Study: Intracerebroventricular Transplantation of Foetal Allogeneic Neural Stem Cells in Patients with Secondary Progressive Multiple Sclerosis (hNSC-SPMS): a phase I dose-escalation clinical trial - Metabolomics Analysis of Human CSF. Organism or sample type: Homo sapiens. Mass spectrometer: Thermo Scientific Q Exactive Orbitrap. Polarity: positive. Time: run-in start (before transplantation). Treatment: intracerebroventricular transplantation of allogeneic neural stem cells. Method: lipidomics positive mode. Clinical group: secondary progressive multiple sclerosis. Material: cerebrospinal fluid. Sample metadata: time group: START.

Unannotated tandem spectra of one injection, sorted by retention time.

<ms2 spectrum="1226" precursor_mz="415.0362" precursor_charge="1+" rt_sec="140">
<mz>91.058 344.976 73.048 355.069 285.010 415.037 119.086 326.965 268.978 93.037 167.056 399.002</mz>
<intensity>100 64 28 24 16 13 7 4 3 2 2 2</intensity>
</ms2>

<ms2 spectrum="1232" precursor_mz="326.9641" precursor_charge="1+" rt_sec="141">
<mz>143.326 127.590 93.605 134.747 79.353 103.471</mz>
<intensity>100 95 93 90 85 79</intensity>
</ms2>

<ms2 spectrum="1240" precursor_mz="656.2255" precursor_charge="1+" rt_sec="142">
<mz>593.307 167.057 390.239 50.906</mz>
<intensity>100 89 83 72</intensity>
</ms2>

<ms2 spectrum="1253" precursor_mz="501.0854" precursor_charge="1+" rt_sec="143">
<mz>454.671 462.967 432.951 52.975 59.074 51.909</mz>
<intensity>100 86 84 74 67 66</intensity>
</ms2>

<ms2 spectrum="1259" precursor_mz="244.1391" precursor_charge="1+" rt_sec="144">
<mz>119.019 161.066 179.076 137.029 142.035 160.045 101.009 184.082 228.040 202.092 127.062 136.824</mz>
<intensity>100 87 75 64 58 30 11 7 4 3 3 2</intensity>
</ms2>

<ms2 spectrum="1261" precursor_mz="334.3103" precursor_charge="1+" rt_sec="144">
<mz>95.086 210.387 235.615 57.893 58.520 66.831 61.598 70.153</mz>
<intensity>100 96 92 92 89 78 77 75</intensity>
</ms2>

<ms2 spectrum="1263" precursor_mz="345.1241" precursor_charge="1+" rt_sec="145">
<mz>261.029 269.754 268.979 187.915</mz>
<intensity>100 28 28 22</intensity>
</ms2>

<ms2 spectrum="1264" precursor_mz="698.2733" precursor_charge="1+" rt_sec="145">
<mz>266.760 330.302 159.897 342.874 134.113 130.933</mz>
<intensity>100 89 83 82 79 73</intensity>
</ms2>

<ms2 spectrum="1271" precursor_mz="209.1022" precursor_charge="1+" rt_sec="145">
<mz>167.055 149.023 135.081 149.045 209.102 169.035 107.050</mz>
<intensity>100 64 53 9 7 3 2</intensity>
</ms2>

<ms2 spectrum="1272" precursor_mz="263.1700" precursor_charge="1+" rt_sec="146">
<mz>161.066 119.019 179.076 137.030 161.042 101.009 179.052 111.850</mz>
<intensity>100 92 75 54 10 8 6 4</intensity>
</ms2>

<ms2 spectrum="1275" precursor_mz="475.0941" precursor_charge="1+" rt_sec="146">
<mz>91.058 344.975 415.037 259.880 152.807 177.087</mz>
<intensity>100 55 47 29 27 26</intensity>
</ms2>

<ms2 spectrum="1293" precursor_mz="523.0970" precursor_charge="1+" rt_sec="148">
<mz>91.058 359.027 167.056 73.048 349.268 238.016 284.754</mz>
<intensity>100 28 27 15 11 10 9</intensity>
</ms2>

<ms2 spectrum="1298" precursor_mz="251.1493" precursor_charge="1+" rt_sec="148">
<mz>167.055 209.103 135.080 149.044 149.023 99.876 188.056 71.911 105.094</mz>
<intensity>100 25 17 14 14 6 6 6 6</intensity>
</ms2>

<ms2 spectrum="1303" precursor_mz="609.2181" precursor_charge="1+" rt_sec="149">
<mz>59.061 416.971 104.028 161.098 70.043</mz>
<intensity>100 5 5 4 4</intensity>
</ms2>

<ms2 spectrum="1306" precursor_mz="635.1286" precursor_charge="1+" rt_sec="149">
<mz>635.135 380.468 470.533 260.008 166.087 128.108</mz>
<intensity>100 75 73 72 69 62</intensity>
</ms2>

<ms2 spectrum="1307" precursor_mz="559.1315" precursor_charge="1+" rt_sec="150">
<mz>559.128 269.238 182.786 158.917 66.054 66.057</mz>
<intensity>100 43 41 40 38 31</intensity>
</ms2>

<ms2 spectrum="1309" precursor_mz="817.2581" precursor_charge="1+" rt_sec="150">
<mz>59.061 540.041 216.153 76.106 107.095</mz>
<intensity>100 52 45 41 39</intensity>
</ms2>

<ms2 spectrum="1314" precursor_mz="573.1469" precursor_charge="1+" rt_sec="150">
<mz>573.144 236.275 230.798 315.850 80.008 110.975 271.093 239.842 50.075 78.002</mz>
<intensity>100 25 24 23 23 22 22 21 20 19</intensity>
</ms2>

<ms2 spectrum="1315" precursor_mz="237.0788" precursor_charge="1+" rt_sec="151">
<mz>237.079 223.064 98.415 158.227 152.509 74.763 64.843</mz>
<intensity>100 25 7 7 6 6 6</intensity>
</ms2>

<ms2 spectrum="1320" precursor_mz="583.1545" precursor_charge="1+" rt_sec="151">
<mz>91.058 73.048 418.995 369.407 97.124 109.986 172.847 86.029</mz>
<intensity>100 19 12 7 6 6 6 5</intensity>
</ms2>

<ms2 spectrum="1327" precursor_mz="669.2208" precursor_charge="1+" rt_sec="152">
<mz>59.061 167.055 427.410 571.484 80.113 116.956 93.005 83.031 91.937</mz>
<intensity>100 12 12 12 11 10 10 10 9</intensity>
</ms2>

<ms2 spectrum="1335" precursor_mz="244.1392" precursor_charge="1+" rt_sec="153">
<mz>119.019 161.066 179.076 137.030 142.035 160.046 101.009 184.082 202.092 161.041 124.025 82.999 134.132 74.924</mz>
<intensity>100 79 71 65 59 31 10 6 3 3 2 2 2 2</intensity>
</ms2>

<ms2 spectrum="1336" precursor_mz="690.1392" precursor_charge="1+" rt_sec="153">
<mz>534.970 91.058 167.055 282.936 69.031 433.973 436.101</mz>
<intensity>100 81 44 20 18 18 17</intensity>
</ms2>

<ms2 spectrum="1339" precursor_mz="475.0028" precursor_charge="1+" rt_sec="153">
<mz>91.058 475.004 205.132 90.972 137.825 67.079</mz>
<intensity>100 19 19 16 16 13</intensity>
</ms2>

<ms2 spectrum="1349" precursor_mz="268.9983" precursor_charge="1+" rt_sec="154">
<mz>104.993 188.019 156.050</mz>
<intensity>100 32 28</intensity>
</ms2>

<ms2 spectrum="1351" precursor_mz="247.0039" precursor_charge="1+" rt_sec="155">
<mz>104.993 124.087 218.916 57.928</mz>
<intensity>100 80 31 21</intensity>
</ms2>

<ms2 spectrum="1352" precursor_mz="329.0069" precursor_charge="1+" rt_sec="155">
<mz>104.993 126.942 55.223 57.101</mz>
<intensity>100 90 70 68</intensity>
</ms2>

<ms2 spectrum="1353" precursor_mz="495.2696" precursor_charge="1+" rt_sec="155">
<mz>401.673 153.944 349.862 262.975 359.315 263.275</mz>
<intensity>100 100 97 90 89 88</intensity>
</ms2>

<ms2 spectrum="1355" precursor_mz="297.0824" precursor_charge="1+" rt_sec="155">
<mz>283.030 281.051 91.058 266.999 225.042 256.262 73.048 238.958 139.969 69.878 225.781</mz>
<intensity>100 28 26 19 15 9 8 6 5 5 5</intensity>
</ms2>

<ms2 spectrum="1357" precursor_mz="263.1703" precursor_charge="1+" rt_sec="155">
<mz>119.019 161.066 179.076 137.030 161.040 179.052 101.009 203.112 104.992 221.124 143.055 57.971</mz>
<intensity>100 98 84 63 14 9 7 6 5 4 4 4</intensity>
</ms2>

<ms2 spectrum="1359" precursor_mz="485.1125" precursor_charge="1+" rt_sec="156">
<mz>92.155 121.617 60.458 262.912 50.512 80.831 97.029 164.467 66.801 86.786 91.652 71.525 75.071 67.135 66.185 51.223</mz>
<intensity>100 92 87 84 83 83 79 79 78 77 76 75 73 72 67 62</intensity>
</ms2>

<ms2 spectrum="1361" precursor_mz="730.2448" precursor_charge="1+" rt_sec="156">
<mz>403.934 139.158 294.264 79.781 54.650 78.122 57.859 52.247</mz>
<intensity>100 91 86 75 73 67 61 58</intensity>
</ms2>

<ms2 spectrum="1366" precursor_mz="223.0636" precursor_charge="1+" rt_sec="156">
<mz>223.064 207.033 91.058 89.881 68.101 74.054 104.084</mz>
<intensity>100 20 12 8 6 6 6</intensity>
</ms2>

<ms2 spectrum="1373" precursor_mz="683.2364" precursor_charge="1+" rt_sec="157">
<mz>59.061 299.749 475.527 539.789 524.031 156.192 601.780 515.155 78.912 152.913 52.982</mz>
<intensity>100 26 26 25 25 24 24 24 21 21 19</intensity>
</ms2>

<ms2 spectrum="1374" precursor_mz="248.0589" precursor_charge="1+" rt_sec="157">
<mz>225.043 245.144 208.909 238.901 95.027</mz>
<intensity>100 45 30 30 29</intensity>
</ms2>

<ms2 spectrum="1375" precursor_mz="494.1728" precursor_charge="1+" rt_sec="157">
<mz>187.084 77.111 245.726 204.021</mz>
<intensity>100 95 90 88</intensity>
</ms2>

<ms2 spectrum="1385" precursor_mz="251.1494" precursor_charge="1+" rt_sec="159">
<mz>167.055 209.103 135.081 149.023 149.045 240.142 178.988 169.034 198.128 220.004 65.995</mz>
<intensity>100 25 23 22 11 8 7 7 7 6 6</intensity>
</ms2>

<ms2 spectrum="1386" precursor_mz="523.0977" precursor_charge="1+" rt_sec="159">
<mz>91.058 359.028 167.055 230.034 274.197 442.843 73.048 377.035 174.161 120.158</mz>
<intensity>100 48 42 36 34 31 31 30 30 28</intensity>
</ms2>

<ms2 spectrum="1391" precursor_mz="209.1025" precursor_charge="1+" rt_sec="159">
<mz>149.023 167.055 135.081 149.043 169.035 209.102 107.050 51.019 59.002</mz>
<intensity>100 89 68 12 5 5 4 2 2</intensity>
</ms2>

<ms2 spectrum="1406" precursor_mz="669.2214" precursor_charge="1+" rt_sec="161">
<mz>59.061 403.876 91.058 208.244 80.077</mz>
<intensity>100 28 22 21 18</intensity>
</ms2>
